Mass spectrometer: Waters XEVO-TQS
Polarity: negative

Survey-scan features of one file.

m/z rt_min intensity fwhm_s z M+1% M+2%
339.816 6.80 1.3e8 10 - - -
339.880 6.80 1.3e8 10 - - -
339.944 6.80 1.3e8 10 - - -
340.008 6.80 1.3e8 8 - - -
340.072 6.80 1.3e8 8 - - -
340.137 6.80 1.3e8 10 - - -
340.201 6.80 1.3e8 8 - - -
340.265 6.80 1.3e8 8 - - -
340.329 6.80 1.3e8 8 - - -
339.304 6.80 1.3e8 18 - - -
338.664 6.80 1.3e8 10 - - -
338.728 6.80 1.3e8 14 - - -
338.792 6.80 1.3e8 14 - - -
338.856 6.80 1.3e8 16 - - -
338.920 6.80 1.3e8 18 - - -
338.984 6.80 1.3e8 18 - - -
339.048 6.80 1.3e8 18 - - -
339.112 6.80 1.3e8 18 - - -
339.176 6.80 1.3e8 18 - - -
339.240 6.80 1.3e8 18 - - -
340.393 6.80 1.3e8 8 - - -
340.457 6.80 1.3e8 8 - - -
340.521 6.80 1.3e8 8 - - -
340.713 6.80 1.1e8 8 - - -
338.600 6.80 9.6e7 8 - - -
340.841 6.80 7.2e7 8 - - -
340.969 6.80 6.4e7 8 - - -
340.905 6.80 6.3e7 8 - - -
341.161 6.80 5.8e7 8 - - -
341.033 6.80 5.4e7 10 - - -
341.609 6.80 4.4e7 8 - - -
341.545 6.80 4.3e7 8 - - -
469.090 6.80 2.1e7 8 - - -
469.218 6.80 2.0e7 8 - - -
468.833 6.80 1.7e7 10 - - -
469.282 6.80 1.7e7 8 - - -
469.026 6.80 1.5e7 8 - - -
469.410 6.80 1.4e7 12 - - -
136.568 6.87 1.8e7 37 - - -
134.326 6.90 1.8e7 33 - - -
137.080 6.90 1.6e7 39 - - -
249.914 7.00 1.4e7 14 - - -
178.770 7.04 1.7e7 39 - - -
230.960 7.14 2.9e7 80 - - -
230.512 7.14 2.9e7 84 - - -
231.024 7.14 2.8e7 82 - - -
231.088 7.14 2.7e7 80 - - -
231.152 7.14 2.1e7 80 - - -
230.640 7.17 3.3e7 80 - - -
159.878 7.17 2.0e7 39 - - -
159.942 7.17 1.9e7 35 - - -
230.320 7.17 1.9e7 86 - - -
257.983 7.21 2.1e7 92 - - -
159.814 7.21 2.0e7 33 - - -
160.006 7.21 1.9e7 29 - - -
161.927 7.21 1.6e7 31 - - -
159.750 7.24 1.8e7 39 - - -
160.134 7.24 1.7e7 39 - - -
160.070 7.24 1.7e7 39 - - -
159.430 7.24 1.5e7 27 - - -
159.622 7.27 1.8e7 37 - - -
257.791 7.31 2.4e7 71 - - -
159.686 7.31 1.9e7 33 - - -
159.558 7.31 1.6e7 33 - - -
259.648 7.31 1.5e7 35 - - -
259.840 7.31 1.4e7 39 - - -
258.175 7.34 1.5e7 86 - - -
260.032 7.34 1.5e7 35 - - -
310.490 7.34 1.5e7 57 - - -
235.250 7.38 1.8e7 86 - - -
259.712 7.38 1.5e7 27 - - -
257.855 7.41 2.4e7 65 - - -
258.111 7.41 2.0e7 67 - - -
257.535 7.44 2.4e7 69 - - -
258.047 7.55 1.8e7 80 - - -
236.787 7.58 2.0e7 77 - - -
232.497 7.61 4.7e7 77 - - -
253.821 7.61 2.0e7 92 - - -
232.369 7.65 3.9e7 75 - - -
230.832 7.65 3.3e7 80 - - -
230.768 7.65 3.1e7 75 - - -
230.448 7.65 2.6e7 82 - - -
233.265 7.65 1.8e7 84 - - -
254.077 7.65 1.8e7 100 - - -
254.013 7.65 1.6e7 110 - - -
232.753 7.68 6.1e7 75 - - -
232.689 7.68 5.5e7 77 - - -
232.561 7.68 5.4e7 82 - - -
233.009 7.68 5.0e7 75 - - -
232.881 7.68 4.9e7 77 - - -
232.433 7.68 4.8e7 77 - - -
234.802 7.68 4.2e7 82 - - -
234.738 7.68 4.2e7 82 - - -
234.994 7.68 3.7e7 75 - - -
235.122 7.68 3.3e7 84 - - -
230.704 7.68 3.2e7 80 - - -
233.201 7.68 3.1e7 77 - - -
253.628 7.68 2.1e7 94 - - -
253.949 7.68 2.0e7 94 - - -
236.659 7.68 2.0e7 80 - - -
236.531 7.68 1.8e7 84 - - -
236.723 7.68 1.6e7 88 - - -
232.817 7.72 5.6e7 75 - - -
232.945 7.72 5.2e7 77 - - -
232.625 7.72 5.1e7 80 - - -
233.073 7.72 4.5e7 75 - - -
234.546 7.72 4.4e7 84 - - -
234.866 7.72 4.0e7 84 - - -
235.058 7.72 3.8e7 80 - - -
230.576 7.72 2.9e7 82 - - -
234.290 7.72 2.4e7 84 - - -
230.384 7.72 2.2e7 80 - - -
253.885 7.72 1.9e7 88 - - -
253.757 7.72 1.8e7 108 - - -
254.141 7.72 1.6e7 102 - - -
236.915 7.72 1.6e7 71 - - -
234.226 7.72 1.6e7 84 - - -
234.674 7.75 4.4e7 82 - - -
234.482 7.75 4.3e7 82 - - -
234.610 7.75 4.0e7 80 - - -
233.137 7.75 3.7e7 88 - - -
234.354 7.75 3.1e7 73 - - -
253.372 7.75 1.7e7 104 - - -
234.930 7.78 3.9e7 75 - - -
232.305 7.78 3.3e7 75 - - -
230.896 7.78 2.9e7 77 - - -
235.186 7.78 2.2e7 84 - - -
257.727 7.78 2.2e7 69 - - -
232.241 7.78 2.0e7 86 - - -
230.256 7.78 1.6e7 77 - - -
231.216 7.78 1.5e7 84 - - -
236.467 7.82 1.5e7 84 - - -
233.265 7.85 1.8e7 84 - - -
236.595 7.92 1.7e7 75 - - -
236.979 7.92 1.5e7 75 - - -
253.564 8.05 2.1e7 94 - - -
254.781 8.09 1.3e8 12 - - -
255.806 8.09 1.3e8 8 - - -
255.742 8.09 1.3e8 10 - - -
255.870 8.09 1.3e8 8 - - -
256.190 8.09 1.2e8 8 - - -
256.126 8.09 1.2e8 8 - - -
255.998 8.09 1.1e8 8 - - -
256.062 8.09 1.1e8 8 - - -
255.934 8.09 1.1e8 8 - - -
256.254 8.09 1.1e8 8 - - -
256.318 8.09 1.0e8 8 - - -
256.382 8.09 9.2e7 8 - - -
134.838 8.09 6.5e7 69 - - -
132.853 8.09 5.9e7 73 - - -
134.710 8.09 5.8e7 77 - - -
134.646 8.09 5.6e7 80 - - -
134.902 8.09 5.5e7 116 - - -
132.917 8.09 5.5e7 73 - - -
134.774 8.09 5.5e7 94 - - -
135.095 8.09 5.2e7 82 - - -
132.533 8.09 5.2e7 67 - - -
132.981 8.09 5.1e7 73 - - -
134.518 8.09 5.1e7 77 - - -
135.159 8.09 5.0e7 80 - - -
133.045 8.09 4.9e7 75 - - -
132.597 8.09 4.9e7 71 - - -
134.454 8.09 4.8e7 71 - - -
133.109 8.09 4.7e7 71 - - -
132.725 8.09 4.6e7 82 - - -
132.789 8.09 4.5e7 88 - - -
234.418 8.09 4.0e7 84 - - -
132.469 8.09 3.9e7 75 - - -
133.173 8.09 3.9e7 84 - - -
134.390 8.09 3.2e7 73 - - -
323.040 8.09 3.1e7 8 - - -
257.406 8.09 3.1e7 65 - - -
257.471 8.09 3.0e7 67 - - -
322.912 8.09 3.0e7 8 - - -
257.663 8.09 2.7e7 92 - - -
322.848 8.09 2.6e7 10 - - -
257.599 8.09 2.6e7 92 - - -
137.144 8.09 2.6e7 20 - - -
136.824 8.09 2.5e7 110 - - -
322.976 8.09 2.5e7 14 - - -
136.760 8.09 2.5e7 94 - - -
323.168 8.09 2.5e7 8 - - -
136.888 8.09 2.4e7 114 - - -
134.326 8.09 2.3e7 43 - - -
257.919 8.09 2.3e7 94 - - -
253.692 8.09 2.3e7 90 - - -
136.696 8.09 2.3e7 96 - - -
136.504 8.09 2.2e7 108 - - -
137.016 8.09 2.2e7 110 - - -
257.342 8.09 2.2e7 84 - - -
322.784 8.09 2.2e7 12 - - -
132.341 8.09 2.2e7 59 - - -
136.632 8.09 2.2e7 80 - - -
253.500 8.09 2.0e7 108 - - -
257.278 8.09 2.0e7 16 - - -
236.851 8.09 1.9e7 82 - - -
257.214 8.09 1.8e7 10 - - -
133.301 8.09 1.8e7 77 - - -
137.208 8.09 1.8e7 90 - - -
253.436 8.09 1.6e7 108 - - -
237.107 8.09 1.6e7 75 - - -
322.720 8.09 1.6e7 22 - - -
324.449 8.09 1.5e7 96 - - -
255.421 8.12 1.3e8 8 - - -
255.357 8.12 1.3e8 8 - - -
255.293 8.12 1.3e8 8 - - -
255.229 8.12 1.3e8 8 - - -
255.165 8.12 1.3e8 8 - - -
255.101 8.12 1.3e8 8 - - -
255.037 8.12 1.3e8 8 - - -
254.973 8.12 1.3e8 8 - - -
255.485 8.12 1.3e8 8 - - -
255.678 8.12 1.3e8 10 - - -
255.614 8.12 1.3e8 8 - - -
255.549 8.12 1.3e8 8 - - -
475.428 8.12 3.5e7 8 - - -
475.044 8.12 3.2e7 8 - - -
475.236 8.12 3.2e7 8 - - -
475.172 8.12 3.2e7 8 - - -
475.364 8.12 3.2e7 8 - - -
474.916 8.12 3.0e7 8 - - -
475.108 8.12 2.9e7 8 - - -
475.300 8.12 2.8e7 8 - - -
474.980 8.12 2.7e7 8 - - -
402.885 8.12 2.6e7 10 - - -
474.852 8.12 2.6e7 8 - - -
475.812 8.12 2.5e7 6 - - -
475.620 8.12 2.5e7 8 - - -
475.684 8.12 2.3e7 6 - - -
475.876 8.12 2.3e7 6 - - -
475.492 8.12 2.3e7 8 - - -
475.556 8.12 2.2e7 8 - - -
475.940 8.12 2.1e7 6 - - -
475.748 8.12 2.1e7 6 - - -
474.788 8.12 2.0e7 16 - - -
476.004 8.12 1.8e7 6 - - -
476.325 8.12 1.6e7 12 - - -
476.132 8.12 1.4e7 12 - - -
280.971 8.16 3.5e7 14 - - -
281.035 8.16 2.9e7 8 - - -
281.163 8.16 2.8e7 8 - - -
280.907 8.16 2.6e7 14 - - -
280.843 8.16 2.3e7 10 - - -
180.947 8.19 2.5e7 75 - - -
178.386 8.19 2.4e7 80 - - -
178.962 8.22 4.4e7 75 - - -
178.578 8.22 4.3e7 75 - - -
179.026 8.22 4.2e7 80 - - -
178.514 8.22 3.9e7 75 - - -
179.154 8.22 3.8e7 80 - - -
179.218 8.22 3.5e7 77 - - -
180.563 8.22 2.3e7 75 - - -
181.075 8.22 2.3e7 75 - - -
180.499 8.22 2.1e7 47 - - -
178.321 8.22 1.8e7 33 - - -
180.435 8.22 1.8e7 71 - - -
178.834 8.26 4.9e7 75 - - -
178.898 8.26 4.7e7 80 - - -
178.770 8.26 4.4e7 77 - - -
178.706 8.26 4.3e7 77 - - -
179.090 8.26 4.3e7 80 - - -
178.642 8.26 4.1e7 80 - - -
178.450 8.26 3.1e7 82 - - -
181.139 8.26 2.5e7 71 - - -
521.078 8.26 2.4e7 14 - - -
180.627 8.26 2.2e7 84 - - -
521.142 8.26 2.2e7 12 - - -
521.270 8.26 2.2e7 12 - - -
521.462 8.26 2.0e7 12 - - -
181.203 8.26 2.0e7 75 - - -
520.886 8.26 1.8e7 18 - - -
181.267 8.26 1.5e7 73 - - -
180.755 8.29 2.8e7 77 - - -
180.883 8.29 2.7e7 73 - - -
180.691 8.29 2.6e7 77 - - -
180.819 8.29 2.5e7 82 - - -
181.011 8.29 2.4e7 77 - - -
179.282 8.29 2.4e7 77 - - -
521.398 8.29 2.0e7 14 - - -
521.206 8.29 1.9e7 14 - - -
521.334 8.29 1.9e7 12 - - -
520.950 8.29 1.8e7 14 - - -
521.526 8.29 1.8e7 12 - - -
521.014 8.29 1.8e7 16 - - -
179.346 8.29 1.5e7 69 - - -
158.149 8.33 2.8e7 94 - - -
156.292 8.36 1.8e7 100 - - -
247.801 8.36 1.5e7 65 - - -
157.829 8.39 3.5e7 96 - - -
155.331 8.39 1.6e7 92 - - -
459.358 8.46 9.7e7 14 - - -
459.230 8.46 9.4e7 14 - - -
459.165 8.46 9.3e7 14 - - -
459.037 8.46 8.8e7 18 - - -
459.294 8.46 8.7e7 18 - - -
459.101 8.46 8.6e7 14 - - -
459.422 8.46 8.4e7 16 - - -
459.486 8.46 8.0e7 14 - - -
459.550 8.46 7.7e7 18 - - -
458.973 8.46 7.6e7 16 - - -
458.909 8.46 7.3e7 16 - - -
459.742 8.46 7.3e7 14 - - -
459.870 8.46 6.8e7 16 - - -
459.614 8.46 6.7e7 14 - - -
458.845 8.46 6.7e7 14 - - -
459.678 8.46 6.3e7 16 - - -
459.806 8.46 6.3e7 18 - - -
459.998 8.46 5.3e7 12 - - -
458.781 8.46 4.8e7 18 - - -
459.934 8.46 4.3e7 16 - - -
460.062 8.46 3.6e7 16 - - -
155.716 8.46 3.6e7 104 - - -
460.318 8.46 3.3e7 12 - - -
460.190 8.46 3.2e7 12 - - -
460.254 8.46 3.2e7 12 - - -
460.126 8.46 3.2e7 16 - - -
460.510 8.46 2.9e7 16 - - -
460.446 8.46 2.8e7 12 - - -
460.382 8.46 2.7e7 14 - - -
460.574 8.46 2.7e7 18 - - -
460.638 8.46 2.6e7 14 - - -
460.766 8.46 2.2e7 16 - - -
460.702 8.46 1.9e7 14 - - -
460.894 8.46 1.5e7 14 - - -
156.164 8.50 3.7e7 90 - - -
155.459 8.50 3.1e7 100 - - -
155.395 8.50 2.6e7 106 - - -
460.830 8.50 1.7e7 8 - - -
158.277 8.50 1.6e7 86 - - -
283.660 8.53 1.3e8 6 - - -
283.596 8.53 1.3e8 6 - - -
283.532 8.53 1.3e8 10 - - -
283.468 8.53 1.3e8 10 - - -
283.404 8.53 1.3e8 10 - - -
283.340 8.53 1.3e8 10 - - -
283.276 8.53 1.3e8 10 - - -
283.212 8.53 1.3e8 10 - - -
283.724 8.53 1.3e8 6 - - -
283.148 8.53 1.3e8 10 - - -
283.020 8.53 1.3e8 10 - - -
282.956 8.53 1.3e8 10 - - -
282.892 8.53 1.3e8 10 - - -
282.828 8.53 1.3e8 6 - - -
283.084 8.53 1.3e8 10 - - -
283.788 8.53 1.3e8 6 - - -
282.764 8.53 1.1e8 6 - - -
283.852 8.53 9.3e7 6 - - -
283.916 8.53 7.9e7 6 - - -
132.661 8.53 5.0e7 75 - - -
282.700 8.53 4.6e7 6 - - -
155.844 8.53 4.4e7 94 - - -
155.780 8.53 4.3e7 100 - - -
155.972 8.53 4.3e7 92 - - -
156.036 8.53 4.2e7 96 - - -
155.908 8.53 4.1e7 104 - - -
156.100 8.53 4.0e7 90 - - -
155.652 8.53 3.9e7 102 - - -
157.701 8.53 3.4e7 88 - - -
155.524 8.53 3.3e7 102 - - -
158.021 8.53 3.3e7 92 - - -
157.957 8.53 3.2e7 98 - - -
157.637 8.53 3.2e7 96 - - -
156.228 8.53 3.0e7 90 - - -
157.509 8.53 2.8e7 98 - - -
158.213 8.53 2.4e7 102 - - -
224.556 8.53 1.9e7 80 - - -
224.813 8.53 1.9e7 88 - - -
224.749 8.53 1.7e7 80 - - -
224.877 8.53 1.7e7 86 - - -
225.069 8.53 1.6e7 77 - - -
224.428 8.53 1.6e7 77 - - -
247.865 8.53 1.5e7 75 - - -
325.089 8.56 1.3e8 53 - - -
157.893 8.56 3.6e7 96 - - -
458.205 8.56 3.5e7 8 - - -
458.269 8.56 3.2e7 14 - - -
157.573 8.56 3.2e7 96 - - -
458.077 8.56 3.2e7 14 - - -
169.484 8.56 3.1e7 65 - - -
458.141 8.56 3.0e7 8 - - -
458.717 8.56 2.9e7 18 - - -
158.085 8.56 2.9e7 106 - - -
458.653 8.56 2.8e7 14 - - -
458.397 8.56 2.8e7 12 - - -
458.333 8.56 2.7e7 8 - - -
325.025 8.60 1.3e8 55 - - -
157.445 8.60 2.5e7 94 - - -
157.381 8.60 2.1e7 98 - - -
213.094 8.60 1.5e7 67 - - -
325.217 8.63 1.3e8 53 - - -
155.588 8.63 3.9e7 102 - - -
157.765 8.63 3.4e7 96 - - -
136.952 8.63 1.9e7 116 - - -
410.121 8.63 1.7e7 51 - - -
410.057 8.63 1.6e7 51 - - -
409.800 8.63 1.6e7 51 - - -
311.194 8.67 1.3e8 53 - - -
325.281 8.67 1.3e8 53 - - -
325.153 8.67 1.3e8 53 - - -
325.409 8.67 1.3e8 51 - - -
